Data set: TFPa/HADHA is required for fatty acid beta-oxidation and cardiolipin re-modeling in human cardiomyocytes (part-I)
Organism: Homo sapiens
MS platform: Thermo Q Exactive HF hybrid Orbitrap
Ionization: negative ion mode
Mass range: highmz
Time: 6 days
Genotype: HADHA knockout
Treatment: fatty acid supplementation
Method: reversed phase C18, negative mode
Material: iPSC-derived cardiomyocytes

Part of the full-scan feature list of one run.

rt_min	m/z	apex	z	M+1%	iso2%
3.35	1785.7234	2.3e4	1	140	72
3.35	1517.4995	2.3e4	1	81	40
3.35	1247.3232	2.4e4	1	67	25
3.35	1223.5621	1.8e4	1	66	-
3.35	1215.6298	4.7e4	1	86	42
3.35	1209.5456	2.5e4	1	92	45
3.56	1509.9657	2.3e4	1	89	62
3.57	1487.9837	2.1e4	1	109	51
3.57	1618.9392	1.7e4	-	-	-
3.57	1583.9756	2.3e4	1	90	-
3.57	1537.9985	1.3e5	1	94	-
3.57	1559.9805	1.1e5	-	-	-
3.57	1642.9901	1.9e4	1	62	-
3.58	1560.9835	1.1e5	-	-	-
3.58	1692.0041	6.4e4	1	101	57
3.58	1639.0319	3.3e4	-	-	-
3.58	1476.9934	3.0e4	1	80	44
3.58	1713.9826	2.5e4	1	82	77
3.58	1660.0156	2.4e4	1	117	-
3.58	1641.9854	2.0e4	-	-	-
3.58	1617.9356	1.9e4	-	-	-
3.58	1749.9538	1.7e4	1	97	103
3.58	1707.9598	1.7e4	1	114	64
3.58	1729.9426	1.7e4	1	86	-
3.59	1667.9538	5.5e4	1	114	93
3.59	1694.9767	4.7e4	1	79	40
3.59	1631.9765	4.5e4	1	94	99
3.59	1774.0113	1.8e4	1	73	52
3.59	1717.9800	1.8e4	1	80	63
3.60	1636.0114	6.2e4	1	90	69
3.61	1671.9757	3.8e4	-	-	-
3.61	1535.9808	2.5e4	1	96	-
3.62	1640.0450	3.2e4	1	82	49
3.62	1430.9136	2.1e4	1	93	79
3.62	1669.9881	4.4e4	1	104	-
3.62	1672.9806	2.6e4	1	64	33
3.62	1695.0142	2.5e4	-	-	-
3.62	1690.9822	1.7e4	-	-	-
3.62	1513.9989	6.8e4	1	80	49
3.62	1637.9956	5.6e4	1	99	-
3.62	1720.9991	3.2e4	-	-	-
3.62	1629.9762	3.1e4	1	86	-
3.62	1408.9299	2.8e4	1	76	35
3.62	1683.9596	2.4e4	-	-	-
3.62	1540.2478	2.4e4	1	82	48
3.62	1340.8596	2.0e4	1	89	59
3.62	1712.9921	2.0e4	-	-	-
3.62	1293.8444	1.7e4	1	76	41
3.63	1382.9042	4.5e4	1	85	48
3.63	1577.9633	3.5e4	1	101	85
3.63	1747.9742	1.8e4	1	87	-
3.63	1583.9726	1.1e5	1	82	-
3.63	1659.9675	4.2e4	1	97	75
3.63	1607.9717	3.8e4	1	75	-
3.63	1268.8178	2.3e4	1	70	34
3.63	1641.9324	2.1e4	1	83	-
3.63	1728.9714	2.1e4	1	94	64
3.63	1605.9518	2.0e4	1	89	-
3.63	1487.9838	1.8e4	1	77	36
3.63	1479.9897	1.8e4	1	39	-
3.63	1619.9501	1.1e5	1	95	82
3.63	1646.9728	9.3e4	1	99	56
3.63	1665.9763	4.6e4	1	107	-
3.63	1726.0075	4.4e4	1	97	52
3.63	1696.0388	4.3e4	1	83	53
3.63	1718.0202	3.9e4	1	90	96
3.63	1626.0141	3.3e4	1	108	61
3.63	1681.9401	2.7e4	1	105	-
3.63	1711.9901	2.3e4	-	-	-
3.63	1722.0055	1.9e4	-	-	-
3.64	1701.9474	2.9e4	1	94	89
3.64	1740.0032	2.7e4	1	87	92
3.67	1271.6889	2.1e4	-	-	-
3.67	1249.7071	7.7e4	1	70	31
3.67	1225.6638	2.7e4	1	78	65
3.67	1331.7115	1.7e4	1	82	29
3.73	1213.7461	2.3e4	-	-	-
3.73	1700.0236	1.8e4	1	91	-
3.74	1614.0281	6.1e4	1	94	-
3.74	1592.0453	6.0e4	1	96	45
3.74	1696.8627	1.9e4	1	60	-
3.75	1695.8602	1.7e4	-	-	-
3.75	1616.0432	5.8e4	-	-	-
3.76	1617.0481	4.7e4	1	57	19
3.76	1970.2134	3.9e4	1	124	-
3.76	1948.2306	3.1e4	1	113	67
3.76	1212.6720	5.6e4	1	47	-
3.76	1301.7003	5.5e4	1	78	-
3.76	1638.0283	4.0e4	1	101	-
3.76	1250.6845	4.0e4	-	-	-
3.76	1994.2112	3.6e4	-	-	-
3.76	1517.8458	2.6e4	1	47	15
3.76	1241.6769	2.4e4	-	-	-
3.76	1318.6881	1.8e4	-	-	-
3.77	1271.6633	3.7e4	1	73	38
3.77	1353.6705	1.7e4	1	85	-
3.77	1236.6865	9.4e4	1	68	30
3.77	1249.6812	5.3e4	-	-	-
3.77	1291.6738	5.1e4	1	67	70
3.77	1995.2161	4.1e4	1	62	33
3.77	1231.6516	4.1e4	1	73	-
3.77	1640.0413	4.0e4	1	71	37
3.77	1973.2319	3.8e4	1	53	25
3.77	1294.6510	3.3e4	1	56	37
3.77	1277.6748	3.3e4	1	73	42
3.77	1397.7205	2.4e4	1	62	-
3.77	1313.6520	2.0e4	1	71	50
3.77	1331.6859	2.9e4	1	75	-
3.77	1516.8418	2.6e4	-	-	-
3.77	1207.6271	2.0e4	-	-	-
3.77	1258.6719	1.7e4	1	59	33
3.77	1303.7096	1.7e4	-	-	-
3.77	1337.6985	4.0e4	1	76	28
3.77	1662.0286	2.3e4	1	84	53
3.83	1595.9913	2.5e4	1	99	-
3.83	1571.9524	2.3e4	1	98	82
3.84	1535.9699	2.0e4	1	86	-
3.84	1599.9724	1.9e4	-	-	-
3.84	1516.0042	9.5e4	1	52	-
3.84	1621.9626	5.1e4	1	102	-
3.84	1585.9884	4.6e4	1	90	-
3.84	1648.9883	3.9e4	1	112	-
3.84	1579.9754	2.4e4	1	65	40
3.84	1667.9796	2.4e4	1	79	-
3.84	1259.7267	2.2e4	1	79	32
3.85	1646.0150	6.9e4	1	94	-
3.85	1671.9839	5.0e4	-	-	-
3.85	1637.0118	3.7e4	-	-	-
3.85	1728.0268	2.4e4	1	87	45
3.85	1661.9931	2.2e4	1	78	-
3.85	1723.0371	2.1e4	-	-	-
3.85	1408.9217	1.8e4	-	-	-
3.85	1714.0057	1.7e4	-	-	-
3.85	1664.0317	1.7e4	-	-	-
3.85	1779.0468	1.7e4	-	-	-
3.86	1640.0441	1.0e5	-	-	-
3.86	1642.0559	7.0e4	1	56	-
3.86	1696.0346	6.0e4	1	99	73
3.86	1672.9866	5.0e4	1	84	-
3.86	1699.0079	4.5e4	1	114	67
3.86	1636.0096	3.7e4	-	-	-
3.86	1638.0245	3.0e4	-	-	-
3.86	1628.0286	2.8e4	1	101	-
3.86	1679.0493	2.5e4	-	-	-
3.86	1722.0384	2.5e4	-	-	-
3.86	1671.0388	2.4e4	-	-	-
3.86	1718.0183	2.4e4	1	88	74
3.86	1778.0395	2.0e4	-	-	-
3.86	1690.0129	1.9e4	1	107	79
3.86	1733.9744	1.9e4	1	97	-
3.86	1664.0468	1.9e4	1	86	-
3.86	1409.9238	1.8e4	1	62	27
3.86	1713.0018	1.6e4	-	-	-
3.86	1641.0480	9.4e4	-	-	-
3.87	1702.0330	2.3e4	1	65	43
3.87	1644.0764	3.2e4	-	-	-
3.88	1695.0148	1.6e4	-	-	-
3.88	1676.0112	4.3e4	1	66	-
3.88	1645.0812	3.1e4	-	-	-
3.88	1612.0048	2.9e4	1	92	-
3.89	1540.0102	7.5e4	1	93	-
3.89	1672.0259	5.9e4	-	-	-
3.89	1699.0513	3.3e4	-	-	-
3.89	1639.0328	2.2e4	-	-	-
3.90	1510.0238	3.7e4	1	95	48
3.90	1384.9196	8.3e4	-	-	-
3.90	1730.0337	6.6e4	-	-	-
3.90	1583.0002	6.2e4	1	68	21
3.90	1544.3464	5.9e4	1	88	-
3.90	1635.0101	5.4e4	-	-	-
3.90	1295.8610	3.7e4	-	-	-
3.90	1717.0224	3.3e4	-	-	-
3.90	1527.4981	3.2e4	-	-	-
3.90	1859.3108	2.9e4	-	-	-
3.90	1343.8761	2.8e4	1	57	-
3.90	1551.0595	2.7e4	-	-	-
3.90	1387.9227	2.5e4	-	-	-
3.90	1479.9847	2.1e4	-	-	-
3.90	1245.8090	1.8e4	-	-	-
3.90	1235.7276	1.7e4	-	-	-
3.90	1659.9789	1.7e4	1	86	-
3.90	1546.2337	4.7e4	-	-	-
3.90	1560.8588	3.3e4	1	86	-
3.90	1926.2430	2.8e4	1	123	-
3.90	1610.9861	2.3e4	-	-	-
3.91	1544.8580	1.0e5	-	-	-
3.91	1546.2862	6.5e4	1	37	-
3.91	1544.7448	5.1e4	2	192	-
3.91	1418.0546	3.0e4	1	83	50
3.91	1556.0393	2.9e4	1	89	-
3.91	1858.3026	2.4e4	-	-	-
3.91	1545.4130	2.4e4	-	-	-
3.91	1860.3141	2.2e4	-	-	-
3.91	1599.9654	1.9e4	-	-	-
3.91	1948.2203	1.7e4	-	-	-
3.91	1567.7975	1.7e4	-	-	-
3.91	1651.0078	1.3e5	-	-	-
3.91	1385.9209	9.8e4	1	43	-
3.91	1663.9935	7.2e4	1	79	-
3.91	1724.0156	6.0e4	1	94	49
3.91	1634.0061	5.1e4	-	-	-
3.91	1673.0338	4.5e4	-	-	-
3.91	1579.0239	4.1e4	-	-	-
3.91	1342.8742	3.5e4	-	-	-
3.91	1644.9819	3.4e4	1	107	-
3.91	1528.4754	3.3e4	-	-	-
3.91	1296.8638	3.1e4	1	56	-
3.91	1544.6778	2.7e4	-	-	-
3.91	1928.2472	2.3e4	-	-	-
3.91	1529.0152	2.2e4	1	52	-
3.91	1490.0046	2.2e4	1	57	-
3.91	1565.7847	2.0e4	-	-	-
3.91	1279.9952	1.8e4	-	-	-
3.91	1203.7351	1.8e4	1	65	-
3.91	1731.0369	5.7e4	1	72	46
3.91	1748.0061	2.4e4	1	89	-
3.91	1600.9883	2.0e4	-	-	-
3.91	1661.9890	1.8e4	-	-	-
3.91	1619.9650	1.7e4	-	-	-
3.92	1670.0094	5.2e4	1	91	-
3.92	1646.9745	2.2e4	-	-	-
3.92	1270.8346	2.1e4	1	102	68
3.92	1537.0443	2.3e4	1	52	-
3.92	1752.0126	2.0e4	-	-	-
3.92	1407.0073	6.7e4	1	90	40
3.92	1602.0068	6.2e4	1	99	84
3.92	1583.0536	4.5e4	-	-	-
3.92	1685.9745	3.4e4	1	97	-
3.92	1705.9717	2.5e4	1	87	108
3.92	1609.9880	2.1e4	-	-	-
3.92	1745.9999	1.9e4	1	103	-
3.92	1681.9500	1.8e4	1	91	83
3.93	1223.7289	1.7e4	1	76	-
3.94	1709.9780	5.4e4	1	108	90
3.94	1734.0310	8.9e4	1	105	61
3.94	1605.0315	4.6e4	-	-	-
3.94	1674.0149	4.3e4	1	107	-
3.94	1702.0420	4.3e4	1	94	-
3.94	1493.0086	4.1e4	1	83	47
3.94	1728.0257	3.1e4	1	84	-
3.94	1758.0247	2.8e4	1	71	-
3.94	1749.9932	2.2e4	1	107	-
3.94	1771.9685	2.2e4	-	-	-
3.94	1810.0234	1.8e4	1	88	-
3.94	1792.9695	1.7e4	1	139	-
3.95	1789.9592	1.6e4	1	73	-
3.95	1857.9715	2.3e4	1	106	64
3.95	1584.0572	2.2e4	1	39	-
3.96	1796.9864	8.1e4	1	84	57
3.96	1688.0094	7.1e4	1	85	-
3.96	1835.9943	3.8e4	1	126	86
3.96	1902.0371	3.6e4	-	-	-
3.96	1713.0018	3.6e4	-	-	-
3.96	1622.0631	3.3e4	1	92	57
3.96	1536.0378	2.2e4	-	-	-
3.96	1877.9808	2.0e4	1	102	-
3.96	1716.3190	1.9e4	-	-	-
3.96	1716.2584	1.9e4	-	-	-
3.96	1760.0100	8.4e4	1	93	-
3.96	1814.0158	6.0e4	1	91	84
3.96	1573.0673	4.9e4	-	-	-
3.96	1842.0124	4.0e4	-	-	-
3.96	1904.0327	2.8e4	-	-	-
3.96	1896.0222	2.5e4	1	122	-
3.96	1919.0081	1.7e4	-	-	-
3.97	1753.9964	4.8e4	1	83	72
3.97	1465.9955	4.5e4	1	98	59
3.97	1843.0117	3.5e4	-	-	-
3.97	1715.7634	1.9e4	1	99	-
3.97	1795.9826	8.4e4	-	-	-
3.97	1551.9956	7.6e4	1	87	56
3.97	1762.0156	5.1e4	-	-	-
3.97	1903.0392	4.1e4	-	-	-
3.97	1799.9966	3.5e4	-	-	-
3.97	1817.9705	2.2e4	1	106	-
3.97	1772.9759	1.9e4	1	100	70
3.97	1898.0261	1.8e4	-	-	-
3.97	1918.0012	1.7e4	-	-	-
3.98	1824.0125	5.1e4	-	-	-
3.98	1573.9704	2.4e4	1	76	52
3.98	1470.9261	4.5e4	1	78	37
3.98	1448.9458	2.9e4	1	82	44
3.98	1879.9796	2.5e4	1	85	91
3.98	1919.9977	1.6e4	-	-	-
3.98	1782.0089	2.1e4	-	-	-
3.98	1905.0163	1.7e4	1	104	-
3.99	1714.0250	1.2e5	1	89	-
3.99	1844.0153	2.6e4	-	-	-
3.99	1662.9977	1.7e4	1	116	-
4.00	1846.0445	5.5e4	1	104	-
4.00	1787.0336	3.4e4	1	71	-
4.00	1641.0222	3.0e4	-	-	-
4.00	1496.9388	2.8e4	1	101	-
4.00	1840.0223	2.2e4	1	97	-
4.00	1474.9607	2.1e4	1	89	-
4.00	1862.0116	2.0e4	1	84	75
4.00	1825.0143	3.8e4	-	-	-
4.00	1883.9893	2.5e4	-	-	-
4.00	1845.0144	2.2e4	-	-	-
4.00	1906.9966	1.9e4	1	77	-
4.00	1871.0145	1.6e4	-	-	-
4.01	1578.0087	4.2e4	1	97	-
4.01	1690.0223	9.2e4	1	70	-
4.01	1812.0398	7.5e4	1	99	61
4.01	1848.0186	7.0e4	-	-	-
4.01	1492.0111	2.6e4	1	112	55
4.01	1223.7438	2.5e4	-	-	-
4.01	1711.9948	2.5e4	-	-	-
4.01	1639.0034	2.3e4	1	73	-
4.01	1555.0127	2.3e4	1	80	-
4.01	1756.0919	1.7e4	1	82	-
4.02	1866.0438	8.2e4	1	106	67
4.02	1823.0461	7.4e4	1	59	-
4.02	1617.0238	6.4e4	1	114	-
4.02	1732.0920	6.2e4	1	108	55
4.02	1728.0567	5.8e4	1	98	71
4.02	1767.7853	5.6e4	1	105	54
4.02	1850.0203	5.5e4	-	-	-
4.02	1768.3637	5.2e4	1	85	-
4.02	1955.0637	5.0e4	-	-	-
4.02	1209.7248	4.6e4	1	92	40
4.02	1888.0253	3.8e4	1	102	94
4.02	1858.0447	3.7e4	1	120	-
4.02	1768.3052	3.2e4	2	182	-
4.02	1948.0434	3.2e4	1	77	-
4.02	1895.0422	3.0e4	-	-	-
4.02	1769.4523	2.8e4	1	83	-
4.02	1780.0527	2.6e4	-	-	-
4.02	1829.0169	2.3e4	-	-	-
4.02	1682.3429	2.3e4	1	139	-
4.02	1781.0282	2.2e4	-	-	-
4.02	1521.0388	1.9e4	1	63	-
4.02	1878.0356	1.7e4	-	-	-
4.02	1852.0328	2.3e4	1	78	60
4.03	1519.0302	8.6e4	-	-	-
4.03	1806.0276	4.7e4	1	96	-
4.03	1788.0574	3.7e4	-	-	-
4.03	1940.0482	2.1e4	-	-	-
4.03	1542.0175	1.9e4	1	102	-
4.04	1476.9749	2.5e4	1	85	52
4.04	1612.0541	1.7e4	1	59	-
4.04	1518.0268	8.5e4	-	-	-
4.04	1849.0219	7.0e4	-	-	-
4.04	1816.0719	6.0e4	1	100	62
4.04	1876.0417	4.7e4	1	55	-
4.04	1786.0521	4.7e4	1	106	-
4.04	1520.0340	4.2e4	-	-	-
4.04	1851.0266	4.2e4	-	-	-
4.04	1954.0632	3.7e4	-	-	-
4.04	1498.9535	3.3e4	1	86	57
4.04	1894.0381	3.2e4	-	-	-
4.04	1508.0559	2.7e4	1	86	40
4.04	1930.0151	2.7e4	1	76	88
4.04	1956.0648	2.6e4	1	66	-
4.04	1674.0747	2.6e4	1	73	-
4.04	1846.0236	2.4e4	1	75	-
4.04	1662.0812	2.2e4	1	82	-
4.04	1896.0467	2.2e4	1	60	-
4.04	1870.0221	2.1e4	-	-	-
4.04	1815.0454	2.0e4	-	-	-
4.04	1910.0028	2.0e4	1	92	-
4.04	1941.0520	1.8e4	-	-	-
4.04	1958.0355	1.6e4	-	-	-
4.04	1640.0834	4.6e4	1	99	-
4.04	1763.0199	3.5e4	-	-	-
4.04	1789.0443	2.6e4	-	-	-
4.04	1626.0068	2.3e4	1	110	-
4.04	1726.0402	2.2e4	1	110	-
4.04	1616.0219	2.1e4	-	-	-
4.04	1781.0541	2.1e4	-	-	-
4.04	1410.9376	1.8e4	1	90	63
4.05	1643.0388	1.1e5	-	-	-
4.05	1473.0762	3.2e4	-	-	-
4.05	1666.0232	6.1e4	-	-	-
4.06	1665.0186	7.3e4	-	-	-
4.06	1472.0726	3.7e4	-	-	-
4.06	1686.9938	3.7e4	1	98	-
4.06	1738.0206	3.5e4	-	-	-
4.06	1826.0152	2.9e4	1	75	-
4.06	1593.0293	2.4e4	-	-	-
4.06	1433.0364	2.0e4	1	98	47
4.06	1557.0410	3.4e4	-	-	-
4.06	1661.0853	2.9e4	-	-	-
4.06	1474.0777	1.9e4	1	37	-
4.06	1676.0326	1.7e4	1	84	-
4.06	1534.0723	6.4e4	1	94	49
4.07	1617.0691	1.6e4	-	-	-
4.07	1619.0426	8.7e4	-	-	-
4.07	1660.0854	6.0e4	-	-	-
4.07	1641.0210	5.9e4	1	90	-
4.07	1662.9959	3.7e4	1	88	-
4.07	1580.0266	3.4e4	-	-	-
4.07	1713.0159	3.3e4	-	-	-
4.07	1824.0575	3.2e4	1	96	-
4.07	1602.0009	2.3e4	1	91	-
4.07	1592.0289	2.0e4	-	-	-
4.08	1582.0452	4.0e4	-	-	-
4.08	1652.0275	3.3e4	-	-	-
4.08	1800.0163	2.6e4	1	95	84
4.10	1277.7361	1.9e4	1	75	-
